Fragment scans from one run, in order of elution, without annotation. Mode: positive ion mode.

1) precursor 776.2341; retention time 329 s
146.9775 4
184.0727 25
185.0743 7
223.0623 4
266.9989 4
281.0497 12
297.0823 4
341.0183 9
355.0717 23
371.1006 28
429.0913 11
445.1219 14
503.1068 10
519.1481 5
571.4674 7
593.4517 88
717.4458 86
741.1937 10
776.2363 100

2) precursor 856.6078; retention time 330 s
59.0631 2
71.0634 1
184.0728 4
713.5170 2
752.5319 1
755.5277 3
755.5507 2
755.5753 2
771.4835 1
777.5169 1
796.4809 2
796.5179 2
797.4830 1
798.5443 12
798.5755 21
804.5215 2
856.5972 100

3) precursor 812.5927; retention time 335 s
184.0726 12
752.5182 2
754.5427 100
812.5917 38

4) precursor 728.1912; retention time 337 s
125.0018 2
184.0735 100
185.0769 15
219.1744 40
710.5682 11

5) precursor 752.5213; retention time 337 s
146.9814 1
547.4726 3
569.4574 11
693.4516 14
752.5251 100

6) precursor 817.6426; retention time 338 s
184.0738 11
219.1732 2
730.5395 100
759.5758 4

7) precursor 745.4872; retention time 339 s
163.1109 4
184.0735 39
203.1412 2
219.1748 58
310.3144 4
311.3179 6
582.4839 2
672.4315 3
678.4896 2
715.5882 3
725.5564 3
728.4404 3
728.4676 8
737.5587 2
738.5729 9
745.4913 100

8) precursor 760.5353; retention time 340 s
125.0010 3
184.0720 100
185.0770 10
186.0782 10
580.5369 3
619.4460 4
619.5070 4
702.5609 13
758.1116 3

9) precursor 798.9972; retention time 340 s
149.0234 15
184.0750 94
279.1544 6
391.2869 100
437.3167 11
496.3359 4
613.5332 31
739.4631 39
778.5491 20
779.5418 20
780.5668 20

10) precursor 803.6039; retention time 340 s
184.0725 3
203.1433 2
219.1740 100
220.1769 76
221.1794 20
413.2679 3
598.4880 2
619.4722 4
620.4739 23
730.4720 5
744.4651 28
786.5348 36

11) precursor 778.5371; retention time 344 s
146.9814 1
573.4886 3
595.4736 11
719.4672 14
776.0588 1
778.5411 100

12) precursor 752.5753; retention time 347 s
184.0732 13
185.0789 1
186.0730 1
542.4739 1
542.5011 3
569.4636 1
619.4760 2
666.4691 2
666.4974 2
667.5010 1
693.4634 1
703.5372 1
703.5755 5
703.6162 1
704.5821 1
704.6027 1
706.5654 1
725.5608 16
726.5577 4
743.4816 1
752.5681 100

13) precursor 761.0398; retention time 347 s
184.0728 22
478.3298 3
524.3213 4
703.5784 100
761.0403 78

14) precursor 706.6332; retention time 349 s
124.9995 2
184.0736 100
185.0765 48
186.0779 39
187.0806 6
688.5761 6
704.3321 4

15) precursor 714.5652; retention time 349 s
184.0723 26
502.4985 2
542.4901 13
573.4894 25
666.4869 27
703.5771 100

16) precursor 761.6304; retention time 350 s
184.0730 21
703.5779 100
761.6259 18

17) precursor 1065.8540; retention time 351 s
184.0724 12
542.4999 4
666.4943 7
703.5777 100
704.5755 8
725.5596 56
726.5686 5
780.5401 2
1065.8557 36

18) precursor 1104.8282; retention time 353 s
184.0724 12
542.4878 2
666.4864 12
667.5000 3
703.5762 81
704.5829 29
725.5587 83
726.5647 32
727.5471 5
727.5741 4
780.5327 2
780.5674 9
782.5653 6
802.5463 7
803.5431 4
804.5471 6
806.5590 2
1104.8356 100

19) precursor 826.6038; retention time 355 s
184.0738 15
768.5585 100
826.6041 81

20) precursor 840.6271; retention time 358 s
184.0729 10
782.5718 100
840.6224 26

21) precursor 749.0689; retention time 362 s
184.0742 81
528.5356 91
546.5266 31
583.2428 64
639.3474 100

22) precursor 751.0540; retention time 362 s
478.3247 5
546.5406 3
568.4696 3
568.5070 66
610.4019 4
692.5001 100
739.5041 4
751.0580 37

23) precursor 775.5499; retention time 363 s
184.0741 57
185.0766 9
437.3084 7
478.3417 18
522.5287 20
603.4857 14
603.5308 14
716.4537 12
716.4764 3
717.5516 3
717.5959 100
717.6367 6
754.5218 27
755.5662 5
771.5810 9
775.5405 85

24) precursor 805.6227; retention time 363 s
146.9804 4
184.0735 100
600.5007 5
621.4821 7
622.4946 46
732.5545 4
746.4821 52
769.4940 3
782.5758 18
787.5990 4

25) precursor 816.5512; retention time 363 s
184.0723 58
621.5097 4
627.5351 19
633.4838 30
645.4902 4
729.5815 9
733.5388 8
733.5637 12
757.4717 30
758.5511 15
758.5732 13
758.6006 8
769.4926 6
782.5707 7
799.5638 6
804.5266 8
804.5597 21
804.6022 4
806.5806 51
807.5734 100
808.5764 99
809.5861 49

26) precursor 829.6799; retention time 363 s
146.9818 3
184.0729 6
624.5129 8
645.4915 14
646.4924 84
769.4810 9
770.4855 100
771.5847 14
826.9034 3

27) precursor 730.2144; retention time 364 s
124.9989 2
184.0732 100
185.0762 14
712.5898 3

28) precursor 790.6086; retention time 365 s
184.0732 17
732.5558 100

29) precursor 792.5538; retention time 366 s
146.9820 1
184.0735 7
185.0771 1
186.0792 1
603.5356 25
609.4836 4
623.5014 1
647.5049 1
705.5882 1
733.4791 7
733.5588 3
734.5620 24
754.5432 2
755.5496 1
756.5479 1
759.5854 1
775.5516 3
778.5376 1
792.5628 100

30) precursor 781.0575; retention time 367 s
146.9826 2
184.0730 65
185.0769 5
478.3333 5
550.3337 6
575.5046 3
597.4871 12
598.4932 7
623.5022 4
645.4825 3
646.5124 4
695.4653 3
696.4717 5
721.4793 9
722.4767 7
722.5074 3
732.5545 18
733.5602 14
754.5389 18
755.5358 14
769.4744 3
781.0563 100

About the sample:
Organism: Homo sapiens
Sample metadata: clinical group: Pre-diabetic; method: reversed-phase LC-MS QTOF positive mode; neuropathy: Neuropathy; material: plasma
Data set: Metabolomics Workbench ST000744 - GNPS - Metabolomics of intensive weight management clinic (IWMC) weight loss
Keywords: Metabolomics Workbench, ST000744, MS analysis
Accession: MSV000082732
